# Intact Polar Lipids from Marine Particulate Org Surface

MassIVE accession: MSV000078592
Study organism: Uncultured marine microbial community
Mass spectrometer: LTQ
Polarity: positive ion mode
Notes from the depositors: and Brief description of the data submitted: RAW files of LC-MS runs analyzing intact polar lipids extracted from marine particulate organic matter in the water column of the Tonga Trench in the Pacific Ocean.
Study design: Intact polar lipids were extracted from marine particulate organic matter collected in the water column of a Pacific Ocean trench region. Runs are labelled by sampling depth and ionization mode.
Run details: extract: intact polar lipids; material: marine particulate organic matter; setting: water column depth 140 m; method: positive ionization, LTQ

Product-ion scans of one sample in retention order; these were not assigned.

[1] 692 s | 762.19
305.1873 [68]
307.2242 [45]
309.1576 [161]
333.1558 [117]
334.3693 [45]
335.2478 [482]
337.3375 [61]
473.4069 [39]
491.3698 [96]
509.3814 [29]
563.4070 [27]
565.4329 [187]
581.3415 [148]
582.5528 [126]
583.4146 [999]
727.4599 [123]
742.9092 [30]
744.9264 [43]

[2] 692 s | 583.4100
229.2894 [127]
309.2631 [219]
333.1165 [149]
335.2857 [340]
337.2691 [103]
349.4221 [90]
403.4918 [139]
407.3447 [109]
473.1026 [343]
490.4471 [135]
491.3138 [686]
494.7523 [95]
499.5516 [99]
508.3749 [124]
509.4922 [321]
513.3796 [98]
564.9100 [125]
565.5547 [999]

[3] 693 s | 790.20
241.2077 [51]
331.1375 [91]
332.3143 [42]
333.2495 [477]
334.2077 [213]
335.3356 [162]
336.2231 [56]
517.2963 [66]
518.4415 [52]
591.4191 [157]
592.5243 [123]
609.3938 [999]
610.4094 [897]
753.3469 [158]
754.3888 [130]
770.7693 [84]
771.4897 [49]
772.4022 [40]

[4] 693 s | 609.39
239.1315 [211]
243.2186 [194]
257.2175 [320]
259.2724 [263]
283.1964 [178]
331.1876 [333]
333.2529 [474]
335.1829 [364]
337.2917 [170]
393.3060 [258]
421.4908 [163]
499.4011 [370]
500.2903 [192]
517.4135 [821]
518.4329 [521]
535.1969 [267]
591.3809 [999]
592.4997 [889]

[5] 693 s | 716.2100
283.2379 [146]
284.2189 [101]
285.1713 [367]
309.2127 [306]
310.2218 [109]
311.2014 [33]
517.4072 [182]
518.3862 [674]
519.5104 [134]
535.2209 [317]
536.3863 [999]
537.4780 [113]
679.4859 [30]
680.3746 [101]
681.4881 [38]
697.3208 [43]
698.1166 [60]
699.1260 [22]

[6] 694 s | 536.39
283.2466 [52]
284.3276 [41]
285.2827 [16]
308.3257 [15]
309.3368 [40]
310.2634 [41]
311.2664 [16]
408.4500 [16]
425.3730 [24]
426.3154 [38]
443.4215 [147]
444.3663 [244]
461.4799 [53]
462.4156 [107]
500.1290 [15]
517.3976 [320]
518.3987 [999]
519.4887 [76]

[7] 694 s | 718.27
283.1812 [49]
285.1205 [999]
286.2100 [592]
309.2042 [298]
310.1663 [260]
311.3365 [169]
312.2487 [21]
519.4275 [77]
520.4023 [327]
521.3618 [57]
536.4330 [58]
537.4018 [339]
538.2650 [627]
539.2757 [114]
682.3685 [115]
699.0730 [59]
699.9753 [107]
700.7001 [25]

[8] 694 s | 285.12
79.0888 [71]
80.9543 [441]
82.0777 [173]
83.0541 [111]
88.9752 [90]
95.0623 [926]
95.9994 [203]
96.9911 [260]
103.0755 [85]
109.0684 [667]
110.9877 [283]
123.0726 [690]
135.0943 [81]
137.0387 [382]
211.0957 [436]
212.2350 [228]
229.0881 [999]
230.1522 [420]

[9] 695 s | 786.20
239.1433 [46]
241.2838 [58]
257.1359 [61]
259.0468 [40]
305.2914 [127]
331.1390 [164]
332.1748 [36]
333.2294 [597]
335.2385 [76]
359.2975 [105]
497.3785 [52]
515.4523 [93]
589.5189 [145]
606.6609 [130]
607.3915 [999]
751.3477 [179]
768.5566 [41]
769.2753 [48]

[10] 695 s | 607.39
239.0788 [201]
241.0623 [200]
255.0815 [119]
257.1742 [221]
259.1868 [145]
267.2789 [141]
305.2089 [100]
331.1583 [374]
333.2133 [415]
335.2582 [310]
337.2203 [117]
351.2938 [108]
359.2753 [101]
379.3951 [112]
497.4604 [237]
515.3789 [569]
533.5109 [234]
589.3687 [999]

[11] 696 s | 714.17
283.1824 [204]
309.1798 [231]
311.3226 [23]
517.3900 [850]
533.6132 [14]
535.3329 [999]
661.3658 [12]
679.3806 [86]
696.6121 [34]
697.4053 [22]

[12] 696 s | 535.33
175.1670 [28]
179.0317 [18]
191.1181 [23]
283.2333 [76]
307.0590 [28]
309.2762 [68]
347.4059 [27]
351.0822 [26]
363.2488 [34]
383.2601 [26]
422.2442 [20]
425.3903 [47]
437.2067 [51]
443.4330 [309]
461.3972 [197]
499.2991 [59]
516.4058 [93]
517.4188 [999]

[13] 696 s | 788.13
241.1364 [58]
257.1839 [61]
305.1541 [169]
306.2123 [56]
331.1746 [172]
333.2446 [722]
334.1758 [248]
335.2020 [100]
359.1566 [118]
515.3140 [104]
516.3654 [56]
589.4024 [138]
590.4838 [82]
607.4178 [999]
608.3901 [627]
751.3498 [207]
752.3951 [149]
769.2669 [112]

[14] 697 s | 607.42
239.1920 [240]
241.2081 [305]
249.1339 [146]
257.1718 [205]
259.1890 [170]
331.2451 [267]
333.2195 [455]
335.2601 [423]
359.2820 [136]
377.2579 [219]
387.2355 [137]
473.9474 [160]
497.3297 [259]
515.4500 [723]
516.4352 [812]
533.3946 [305]
589.5037 [999]
590.5450 [581]

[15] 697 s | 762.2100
231.1864 [36]
305.1543 [90]
307.2341 [49]
309.2445 [166]
333.2546 [120]
334.3706 [44]
335.2534 [500]
337.3364 [74]
473.4023 [52]
491.4837 [98]
563.4302 [32]
564.4512 [36]
565.4797 [223]
581.3535 [149]
582.4130 [124]
583.4042 [999]
727.4732 [110]
745.0270 [53]

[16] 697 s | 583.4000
211.0846 [67]
229.2020 [87]
230.9796 [82]
241.2027 [66]
309.1231 [128]
311.2032 [77]
325.1868 [65]
335.2680 [213]
337.2338 [130]
351.2469 [81]
431.4521 [63]
473.4239 [250]
490.7349 [82]
491.4711 [720]
509.4535 [215]
547.5034 [77]
564.2459 [69]
565.4642 [999]

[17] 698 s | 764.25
305.1835 [43]
309.1860 [214]
310.2633 [46]
335.2773 [618]
336.2761 [166]
337.2591 [98]
491.3561 [92]
492.4014 [64]
509.3605 [35]
565.3856 [187]
566.4338 [147]
583.3806 [999]
584.4072 [672]
727.3002 [158]
728.3987 [102]
744.4571 [41]
745.2374 [92]
746.3016 [34]

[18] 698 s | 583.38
229.2603 [71]
231.1888 [64]
309.2961 [164]
335.2236 [164]
337.2676 [79]
363.3712 [71]
447.4942 [63]
459.4479 [67]
473.2902 [292]
474.3782 [183]
491.3819 [756]
492.3986 [523]
500.5412 [63]
509.4978 [163]
510.4366 [176]
547.3840 [95]
565.4110 [999]
566.4683 [663]

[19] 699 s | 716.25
283.2548 [157]
284.1972 [77]
285.1834 [703]
309.2153 [468]
310.3116 [98]
311.2682 [39]
517.4109 [195]
518.4152 [730]
519.3979 [290]
535.3218 [316]
536.3570 [999]
537.3677 [268]
680.4183 [104]
681.4494 [78]
696.8685 [26]
697.7426 [59]
698.4828 [59]
699.2576 [38]

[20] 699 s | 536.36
217.2110 [23]
234.9814 [25]
283.1346 [67]
284.1973 [21]
309.3307 [52]
310.2736 [70]
425.4047 [22]
426.4955 [54]
443.4421 [169]
444.3966 [366]
445.3366 [26]
461.3317 [55]
462.3481 [156]
499.5367 [23]
500.5168 [29]
517.6275 [428]
518.4160 [999]
519.5502 [52]

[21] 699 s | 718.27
283.2053 [52]
284.2081 [44]
285.2102 [999]
286.2130 [585]
309.1888 [308]
310.2248 [284]
311.2152 [148]
312.2292 [39]
519.3445 [80]
520.4293 [415]
521.4413 [72]
535.9677 [23]
536.6874 [71]
537.9898 [999]
539.3755 [62]
682.5013 [120]
699.5479 [98]
700.3165 [84]

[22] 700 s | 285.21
81.0469 [329]
89.0146 [206]
93.0765 [58]
95.1027 [922]
96.0669 [248]
97.0339 [84]
98.0848 [95]
109.0342 [646]
110.9779 [133]
111.9422 [132]
123.0517 [553]
124.1320 [63]
131.1592 [63]
137.0318 [331]
211.1035 [633]
212.0303 [308]
229.2218 [999]
230.2207 [458]

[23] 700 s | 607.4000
237.1638 [173]
239.1729 [212]
241.1835 [179]
253.2623 [129]
255.1082 [122]
257.1458 [361]
259.1987 [144]
331.3945 [183]
333.2397 [579]
335.3682 [262]
347.2914 [119]
349.2743 [138]
391.2921 [124]
497.3967 [383]
515.4227 [953]
523.3300 [120]
533.4427 [358]
589.4390 [999]

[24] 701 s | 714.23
217.2041 [12]
283.2329 [212]
309.3087 [230]
311.3340 [20]
363.3779 [11]
516.1784 [31]
517.5097 [865]
533.5705 [28]
534.5833 [184]
535.4460 [999]
643.5432 [14]
678.3224 [20]
679.4951 [101]
695.5322 [13]
696.3989 [31]
697.4195 [47]

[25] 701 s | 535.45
283.2758 [47]
307.2569 [16]
309.3442 [40]
311.2732 [17]
317.3516 [13]
348.8323 [16]
363.4260 [36]
377.4656 [17]
387.4383 [13]
421.2095 [12]
425.3546 [72]
433.2079 [16]
443.4465 [393]
445.3973 [18]
461.3951 [146]
499.4539 [61]
517.3361 [999]
517.9404 [14]

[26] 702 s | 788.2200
305.1919 [101]
331.2206 [129]
332.3124 [77]
333.2257 [602]
334.2614 [285]
335.2600 [63]
359.2358 [62]
515.3560 [67]
516.4419 [77]
589.4652 [76]
590.4335 [126]
607.3789 [501]
608.3909 [999]
609.4930 [78]
751.2737 [92]
752.3470 [215]
769.2024 [67]
770.1473 [67]

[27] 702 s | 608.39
241.2395 [406]
253.1201 [255]
257.2715 [250]
258.2424 [181]
265.1199 [199]
333.2142 [469]
334.3495 [288]
335.4044 [184]
359.3820 [185]
394.2324 [195]
397.3632 [203]
432.4683 [364]
434.7054 [185]
498.4854 [280]
515.3930 [586]
516.3729 [802]
589.5339 [485]
590.6060 [999]

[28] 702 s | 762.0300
305.1994 [240]
307.2146 [101]
309.2216 [227]
331.1879 [73]
333.2158 [369]
334.1873 [73]
335.2107 [565]
337.2379 [111]
491.4681 [121]
563.4091 [65]
564.4127 [53]
565.4200 [235]
580.7636 [53]
581.3854 [486]
582.3899 [235]
583.4077 [999]
725.3271 [112]
727.4109 [133]

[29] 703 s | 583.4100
201.1351 [89]
253.1063 [76]
255.1834 [81]
257.2373 [80]
309.2271 [191]
311.2843 [72]
333.2056 [90]
335.2305 [166]
337.3268 [155]
417.3969 [74]
472.4366 [91]
473.4507 [263]
487.3965 [109]
490.3715 [227]
491.4152 [788]
509.3727 [284]
564.6420 [355]
565.4316 [999]

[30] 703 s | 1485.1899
569.6816 [326]
571.1223 [387]
627.1815 [594]
726.4305 [312]
832.5562 [347]
900.4017 [423]
905.1476 [825]
1033.1097 [414]
1156.5961 [310]
1205.3519 [603]
1206.6382 [347]
1289.6742 [321]
1424.4178 [348]
1441.3021 [355]
1448.5305 [979]
1451.6178 [315]
1464.9647 [999]
1466.5225 [457]
